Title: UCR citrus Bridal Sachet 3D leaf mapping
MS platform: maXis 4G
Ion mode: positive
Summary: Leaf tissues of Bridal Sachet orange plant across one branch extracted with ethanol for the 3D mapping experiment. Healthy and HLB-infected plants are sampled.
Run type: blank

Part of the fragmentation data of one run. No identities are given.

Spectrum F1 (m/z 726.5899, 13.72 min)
Peak m/z,Int.
227.127,384
233.186,691
277.220,537
283.263,10000
284.264,2349
566.333,445
669.418,814
670.410,714
724.032,652
724.484,522
726.585,6240

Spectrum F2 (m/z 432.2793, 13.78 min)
Peak m/z,Int.
87.047,922
89.056,1201
90.061,838
90.979,1118
91.071,503
129.941,922
133.088,2402
144.015,503
148.081,531
166.087,503
177.112,1620
184.888,810
188.092,782
195.127,503
209.110,559
226.956,1425
227.954,587
295.939,643
298.165,670
307.873,643
321.132,559
396.896,810
414.321,1033
415.254,10000
416.248,1592
417.246,531
429.297,503
432.275,2235

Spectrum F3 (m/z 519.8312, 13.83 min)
Peak m/z,Int.
89.060,2512
133.083,6836
147.077,1658
165.091,2512
166.086,4924
177.108,2312
178.115,1658
221.131,2512
254.140,2061
274.178,1658
318.843,1558
326.211,1759
348.718,1709
350.197,2362
359.212,1859
450.291,1759
452.778,4824
453.287,2462
455.261,5781
455.752,1759
475.319,1558
501.370,1658
503.308,10000
508.844,2512
511.320,4021
511.822,3115
517.359,5576
517.866,1959

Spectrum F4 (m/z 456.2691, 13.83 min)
Peak m/z,Int.
82.945,461
87.038,576
89.058,864
93.059,518
121.064,595
183.094,422
204.115,576
204.911,480
220.074,576
231.087,634
232.127,576
233.131,403
278.210,442
282.183,461
282.818,480
320.067,634
348.237,710
352.802,422
353.211,422
353.816,403
389.213,499
389.259,537
416.765,403
422.228,461
438.253,499
445.778,422
452.236,499
456.271,10000

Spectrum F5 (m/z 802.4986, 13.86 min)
Peak m/z,Int.
171.063,135
175.081,124
199.091,305
215.092,126
226.946,135
232.085,126
243.119,154
246.105,151
271.149,126
277.221,124
287.149,176
331.172,157
375.199,151
391.199,168
435.225,135
463.254,154
479.247,165
551.309,181
567.297,253
568.302,223
669.418,607
670.419,211
729.410,187
730.415,162
798.546,720
799.552,470
800.543,209
802.500,10000

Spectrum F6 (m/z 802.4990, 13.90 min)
Peak m/z,Int.
133.081,235
155.069,155
171.061,288
199.091,271
235.198,155
271.150,246
273.127,133
287.147,226
290.130,133
331.170,308
375.197,455
435.234,178
463.249,537
551.305,201
567.294,147
595.322,172
669.416,639
670.422,249
798.538,565
799.543,418
800.621,136
802.498,10000

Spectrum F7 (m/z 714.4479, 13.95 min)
Peak m/z,Int.
155.067,169
171.061,219
199.092,298
287.146,245
463.252,182
641.352,252
642.354,151
711.496,272
714.449,10000

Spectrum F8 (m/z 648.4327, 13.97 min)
Peak m/z,Int.
108.087,649
117.057,564
121.062,1487
127.044,649
147.082,991
194.133,461
233.179,769
244.163,615
255.169,701
259.244,547
261.225,496
263.163,461
277.086,461
306.202,530
344.223,461
344.896,564
362.870,496
380.240,513
389.248,513
406.204,461
481.191,479
481.267,735
537.366,752
581.368,4700
582.365,1948
603.403,1196
646.368,786
648.431,10000

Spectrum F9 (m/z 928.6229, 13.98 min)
Peak m/z,Int.
87.028,595
89.059,2092
122.067,639
165.099,617
177.108,705
208.148,639
213.108,595
215.094,639
233.192,1454
247.204,727
250.188,727
262.102,683
277.216,3127
286.004,837
303.225,595
419.231,1410
445.126,683
474.995,705
509.336,683
570.677,639
713.454,969
737.035,617
757.469,9360
758.467,4031
759.495,1212
911.574,815
923.823,639
928.616,10000

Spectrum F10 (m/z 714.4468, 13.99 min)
Peak m/z,Int.
155.065,134
171.062,150
243.119,132
287.144,132
331.173,163
391.192,132
463.250,160
641.346,162
710.494,200
711.495,246
714.446,10000

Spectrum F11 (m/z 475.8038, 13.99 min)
Peak m/z,Int.
89.059,10000
90.063,1771
90.977,1456
121.064,2362
131.069,1456
133.084,4724
144.077,2598
177.110,4685
188.097,3071
210.114,8384
232.127,1890
254.141,2559
260.166,1693
309.166,1456
326.206,1654
363.178,1575
371.231,1378
409.241,2008
411.227,3701
411.734,3977
451.232,2166
459.272,9014
460.296,2205
464.818,2086
467.294,1812
468.306,1771
473.314,2323
475.797,4607

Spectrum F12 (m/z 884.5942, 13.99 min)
Peak m/z,Int.
87.046,303
89.061,1102
133.085,1438
137.061,320
147.080,423
163.114,311
166.095,359
175.092,431
177.124,751
199.093,359
215.089,599
233.182,983
259.194,287
277.211,687
321.240,527
450.237,287
581.358,447
625.390,367
713.441,3154
714.453,1382
715.453,535
757.491,399
801.495,343
844.002,296
867.548,399
867.586,807
868.576,352
884.590,10000

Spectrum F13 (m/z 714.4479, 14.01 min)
Peak m/z,Int.
171.060,131
199.091,131
287.148,198
375.199,241
391.196,166
463.250,185
479.241,124
581.365,140
641.340,174
710.496,198
711.498,155
714.448,10000

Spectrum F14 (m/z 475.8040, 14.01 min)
Peak m/z,Int.
80.944,3008
88.050,3008
89.060,10000
133.084,6689
163.108,3533
165.089,7368
166.085,5864
177.099,3533
199.095,2632
210.120,6313
221.134,2708
233.180,2556
254.140,2932
276.160,3533
287.179,3384
326.212,2632
349.234,4136
375.203,2932
408.758,4512
411.229,6392
411.729,5337
412.232,5488
455.941,2781
459.275,8799
460.284,4587
467.293,7520
467.788,6016
474.284,4812

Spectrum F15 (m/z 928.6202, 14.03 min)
Peak m/z,Int.
167.053,2452
223.063,2595
225.042,2595
226.045,2786
268.973,1417
277.212,1910
283.030,1322
285.008,3853
286.013,1146
299.061,4634
300.065,2070
301.057,2229
355.068,5015
356.068,4761
357.070,2500
359.025,3789
371.098,5986
372.102,3376
373.091,3518
429.094,1576
445.112,1879
446.121,2500
447.116,1385
669.411,1560
757.473,5767
758.482,2134
911.596,1194
928.621,10000

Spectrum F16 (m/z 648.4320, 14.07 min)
Peak m/z,Int.
77.039,645
117.057,645
121.063,1514
132.073,720
151.075,794
158.957,819
166.127,1141
205.096,769
211.138,745
231.174,620
233.168,943
233.195,1613
251.156,745
259.204,769
276.943,645
284.921,620
313.200,794
410.879,720
449.298,894
481.264,918
581.357,5186
581.420,1116
582.361,1241
608.389,769
644.453,645
645.385,745
645.478,1365
648.431,10000

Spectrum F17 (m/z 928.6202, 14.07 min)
Peak m/z,Int.
121.064,841
147.082,898
150.062,403
193.123,587
225.042,680
233.186,1233
246.101,530
277.219,1106
285.020,611
287.143,403
299.058,565
311.295,784
355.060,530
355.081,484
359.030,484
371.100,1670
372.107,668
429.085,403
445.128,426
447.096,587
447.119,565
667.401,484
757.469,5137
758.475,3433
759.488,887
801.493,541
911.589,449
928.616,10000

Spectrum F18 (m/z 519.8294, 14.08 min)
Peak m/z,Int.
80.948,1907
89.060,3298
113.134,1700
133.085,10000
144.072,1855
163.114,1855
175.108,1700
177.112,2681
178.119,1753
188.102,3042
221.138,3298
232.129,1649
265.163,2629
315.179,2474
318.202,2166
407.205,1753
446.269,1700
452.783,3042
453.790,2423
456.262,2217
481.260,1855
495.252,1959
503.304,6909
509.334,1959
511.814,3762
512.317,3298
517.355,2886
519.830,6699

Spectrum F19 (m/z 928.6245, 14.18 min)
Peak m/z,Int.
131.052,385
133.086,1428
147.077,536
159.099,371
163.995,412
177.108,811
195.968,426
226.954,426
233.191,1470
245.098,371
277.220,467
306.132,563
311.293,3694
312.300,412
316.178,522
571.339,467
573.342,398
669.420,412
713.449,879
757.476,6289
758.475,3379
759.476,1415
801.483,879
861.496,618
911.527,398
911.586,879
912.606,1292
928.619,10000

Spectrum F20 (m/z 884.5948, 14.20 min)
Peak m/z,Int.
89.055,365
121.063,542
133.085,446
165.090,317
233.187,1164
277.215,963
311.293,10000
312.299,2188
713.448,1388
714.451,646
757.477,502
867.566,662
884.594,4438

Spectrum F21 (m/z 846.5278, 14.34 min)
Peak m/z,Int.
243.115,274
246.110,242
271.150,223
277.213,414
287.143,261
311.295,1419
312.298,414
331.170,391
479.239,251
507.275,265
523.268,461
544.827,228
581.367,293
595.327,386
611.317,330
713.448,1512
714.449,646
757.458,209
773.432,195
807.997,223
842.581,577
842.661,544
843.516,214
843.572,484
843.667,693
844.568,274
844.671,475
846.529,10000

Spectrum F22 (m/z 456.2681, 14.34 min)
Peak m/z,Int.
87.046,361
113.131,346
131.070,346
132.988,331
150.061,437
158.963,873
214.097,331
233.193,617
235.073,392
277.236,542
294.942,406
305.151,361
334.197,346
361.237,331
375.199,406
389.729,497
400.201,768
405.257,587
407.208,346
418.864,542
419.217,542
439.334,452
445.782,693
446.278,406
449.768,346
453.297,648
454.204,361
456.270,10000

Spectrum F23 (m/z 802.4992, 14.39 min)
Peak m/z,Int.
147.082,164
171.058,150
199.094,253
226.951,159
233.191,167
243.118,267
277.218,150
278.220,238
287.144,627
311.294,1653
312.297,769
313.300,159
391.185,261
419.227,216
463.256,162
523.267,261
669.413,749
670.429,264
671.416,150
729.401,392
730.397,179
798.542,593
798.643,777
799.545,321
799.645,860
800.637,309
800.696,272
802.502,10000

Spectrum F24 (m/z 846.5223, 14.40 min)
Peak m/z,Int.
127.035,299
155.065,242
199.097,366
216.915,247
218.073,242
233.190,454
243.118,294
259.112,278
287.142,268
311.289,567
347.178,284
375.199,371
419.227,505
420.212,242
479.244,299
510.308,247
595.342,417
639.351,345
713.445,1392
714.456,268
715.430,284
773.435,314
808.003,438
842.572,758
843.566,335
843.672,402
844.691,258
846.527,10000

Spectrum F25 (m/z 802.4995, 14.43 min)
Peak m/z,Int.
199.095,217
216.094,129
233.195,132
271.153,137
277.218,139
287.145,145
311.296,909
331.171,372
332.176,181
375.198,240
435.220,201
463.248,235
479.247,230
551.307,134
567.299,173
669.420,573
729.403,212
798.551,648
799.465,129
799.545,375
799.664,323
800.653,271
802.500,10000

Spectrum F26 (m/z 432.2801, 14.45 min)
Peak m/z,Int.
87.051,784
89.058,2225
128.955,690
131.066,1003
133.082,3447
158.960,5049
162.977,909
177.110,2289
184.882,1191
188.103,1536
210.117,1348
215.082,784
221.137,878
226.222,847
226.949,6738
240.032,847
250.915,753
270.145,941
291.236,878
367.697,721
375.044,753
392.176,815
397.240,878
413.281,784
415.246,10000
416.259,2695
430.223,815
432.278,2101

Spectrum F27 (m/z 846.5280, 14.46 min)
Peak m/z,Int.
89.061,315
171.062,241
216.926,246
243.114,204
246.108,408
262.102,162
271.165,343
287.149,246
311.300,250
322.230,176
391.197,181
419.216,311
420.883,394
523.254,204
584.817,167
713.446,1020
714.451,325
773.424,167
774.436,241
808.010,1001
808.997,195
825.539,204
842.572,315
842.671,241
843.569,538
843.671,250
844.647,195
846.531,10000

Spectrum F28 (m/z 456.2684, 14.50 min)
Peak m/z,Int.
121.068,404
150.101,273
175.032,222
185.076,222
188.101,293
204.094,333
225.130,313
232.134,273
233.192,414
252.876,273
263.141,313
277.087,212
277.219,424
282.172,313
326.210,253
331.184,293
377.192,303
389.222,253
389.705,242
407.119,303
408.213,263
435.229,293
437.243,242
445.277,768
446.281,677
451.250,333
453.237,505
456.265,10000

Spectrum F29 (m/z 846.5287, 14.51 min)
Peak m/z,Int.
158.966,177
171.059,229
199.091,243
227.127,191
243.122,289
259.112,187
271.154,257
277.072,322
287.138,238
311.290,429
331.168,294
375.191,187
419.238,317
447.288,182
463.252,243
479.255,266
507.268,471
523.273,359
582.365,182
611.337,289
713.443,998
714.439,224
773.422,252
807.994,518
842.579,1050
842.682,317
843.580,415
846.529,10000

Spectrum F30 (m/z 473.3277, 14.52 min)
Peak m/z,Int.
89.058,7662
113.132,5390
121.064,2574
133.084,10000
147.078,4371
151.097,2874
165.091,3413
177.116,2635
200.950,3950
209.109,2695
210.111,2335
219.122,2874
232.129,2156
233.188,3532
270.986,2156
277.216,6644
288.078,2035
315.211,2934
408.739,4431
409.248,3831
411.231,7844
451.226,3652
459.278,7662
464.808,4133
465.312,5748
467.288,6106
467.789,3053
468.294,3113

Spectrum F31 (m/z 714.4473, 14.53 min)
Peak m/z,Int.
89.059,122
199.094,220
243.121,166
271.152,247
287.146,357
331.175,166
347.167,149
375.198,148
463.248,151
479.243,149
507.276,131
641.346,287
710.497,172
711.499,302
714.447,10000

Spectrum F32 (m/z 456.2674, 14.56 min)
Peak m/z,Int.
113.132,261
133.089,448
144.076,271
164.109,252
166.088,616
177.111,401
178.131,252
184.887,532
202.077,261
203.120,289
221.132,336
232.141,355
277.219,439
283.181,289
298.161,364
304.900,261
331.168,271
361.157,261
363.183,420
389.215,914
389.734,401
444.821,261
445.278,765
445.780,410
453.210,644
453.790,420
454.296,336
456.267,10000

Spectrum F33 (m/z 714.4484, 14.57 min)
Peak m/z,Int.
171.063,135
199.094,328
215.088,167
216.097,142
259.109,135
260.119,132
287.144,255
375.200,206
391.199,160
435.221,146
463.244,228
479.242,235
641.351,280
710.496,242
711.501,378
714.448,10000

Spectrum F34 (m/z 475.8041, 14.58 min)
Peak m/z,Int.
89.059,5000
121.064,4878
133.084,6436
144.075,2788
175.093,2910
177.111,3279
188.100,3157
232.130,3320
233.188,3647
234.192,1885
254.141,5981
265.161,2583
277.214,3484
283.179,2090
363.176,2050
367.753,3196
408.761,3647
409.259,4878
411.228,10000
411.729,6968
412.222,2500
459.280,7744
464.810,2213
465.811,2991
467.296,4712
467.789,2869
473.252,2500
475.801,6680

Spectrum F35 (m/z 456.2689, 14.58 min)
Peak m/z,Int.
89.061,753
133.087,624
156.102,248
166.089,294
177.119,303
188.102,679
210.118,908
221.143,257
226.949,358
232.130,560
233.182,257
243.121,321
271.135,229
277.217,238
305.209,504
326.214,238
332.182,284
389.213,1092
389.446,321
390.219,413
405.262,294
408.202,294
445.283,605
446.283,560
447.232,248
451.229,495
453.782,532
456.269,10000

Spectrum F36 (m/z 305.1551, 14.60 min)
Peak m/z,Int.
91.054,604
173.090,340
204.116,390
212.237,1119
213.237,252
276.142,239
278.140,226
289.102,289
298.066,214
302.109,138
303.142,478
305.157,10000

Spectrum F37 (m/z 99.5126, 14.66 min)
Peak m/z,Int.
88.004,1934
97.009,10000
98.007,2281

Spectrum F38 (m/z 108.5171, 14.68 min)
Peak m/z,Int.
88.004,2788
88.023,1803
92.950,820
96.010,3496
96.897,1257
96.975,765
97.008,9019
98.012,10000
98.948,2186
100.012,1694
100.033,1748
102.019,1858
106.013,6450
107.017,6392

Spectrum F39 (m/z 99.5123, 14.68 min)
Peak m/z,Int.
88.004,1661
89.001,755
97.009,10000
98.006,1602

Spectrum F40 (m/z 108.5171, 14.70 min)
Peak m/z,Int.
85.006,1443
87.004,7212
88.008,1827
89.009,1202
93.958,1443
95.011,2549
96.008,1202
97.009,10000
98.014,8848
101.011,2739
103.019,1490
105.012,1443
106.013,1875

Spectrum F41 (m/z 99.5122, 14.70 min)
Peak m/z,Int.
87.005,563
88.003,1245
97.009,10000
97.031,368
98.007,2520

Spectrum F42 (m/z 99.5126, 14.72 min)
Peak m/z,Int.
78.999,350
87.003,3677
88.004,350
89.003,416
90.952,514
94.028,405
96.009,4683
97.009,10000
97.096,372
97.125,383
98.008,853

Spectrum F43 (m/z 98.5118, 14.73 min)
Peak m/z,Int.
74.936,341
87.003,10000
88.022,308
90.948,333
95.015,349
96.009,8589
97.010,3401

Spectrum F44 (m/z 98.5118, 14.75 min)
Peak m/z,Int.
86.006,348
87.004,8853
88.003,526
95.011,361
96.009,10000
97.009,2351

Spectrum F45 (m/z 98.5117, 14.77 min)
Peak m/z,Int.
87.004,8794
88.004,541
96.009,10000

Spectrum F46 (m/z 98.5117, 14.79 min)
Peak m/z,Int.
78.003,413
86.008,375
87.005,6631
88.024,429
96.009,10000
97.010,1516

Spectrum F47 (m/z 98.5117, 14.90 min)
Peak m/z,Int.
77.997,421
87.004,10000
90.946,475
95.013,300
96.009,8940

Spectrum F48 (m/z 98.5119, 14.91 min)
Peak m/z,Int.
86.006,591
87.004,8906
90.948,667
95.012,449
96.009,10000
97.009,457

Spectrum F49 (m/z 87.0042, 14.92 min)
Peak m/z,Int.
78.999,664
82.991,581
87.003,10000

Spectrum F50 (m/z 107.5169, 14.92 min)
Peak m/z,Int.
84.016,2942
87.004,8657
90.935,2101
93.021,7729
95.008,2017
96.008,10000
97.933,2101
105.035,2773
105.930,924

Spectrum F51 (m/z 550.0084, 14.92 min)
Peak m/z,Int.
115.958,1139
133.968,1967
151.980,1842
175.990,373
243.939,466
246.921,456
247.930,662
341.938,456
375.982,404
453.946,456
469.985,632
470.987,414
471.481,362
480.993,414
496.961,362
517.154,362
525.999,807
526.497,445
526.994,10000
527.486,3230
527.988,952
528.982,435
537.001,1305
537.996,621
538.494,880
539.036,580
539.490,445
539.896,383

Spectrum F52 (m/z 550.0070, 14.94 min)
Peak m/z,Int.
113.963,944
115.959,1727
131.002,351
133.969,2681
151.980,1315
165.939,623
247.930,1024
268.936,341
395.989,321
408.339,361
431.947,442
470.979,1175
479.424,442
496.462,552
509.275,522
525.999,552
526.501,582
526.994,10000
527.496,3071
527.986,984
528.448,392
528.481,673
536.997,683
537.993,612
538.481,592
538.515,1074
544.993,381
546.622,381

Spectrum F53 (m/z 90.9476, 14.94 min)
Peak m/z,Int.
79.017,2632
87.005,10000
88.024,7441
89.000,1504
90.948,2180

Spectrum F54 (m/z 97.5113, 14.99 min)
Peak m/z,Int.
87.005,10000
87.073,659
90.939,972
95.010,941
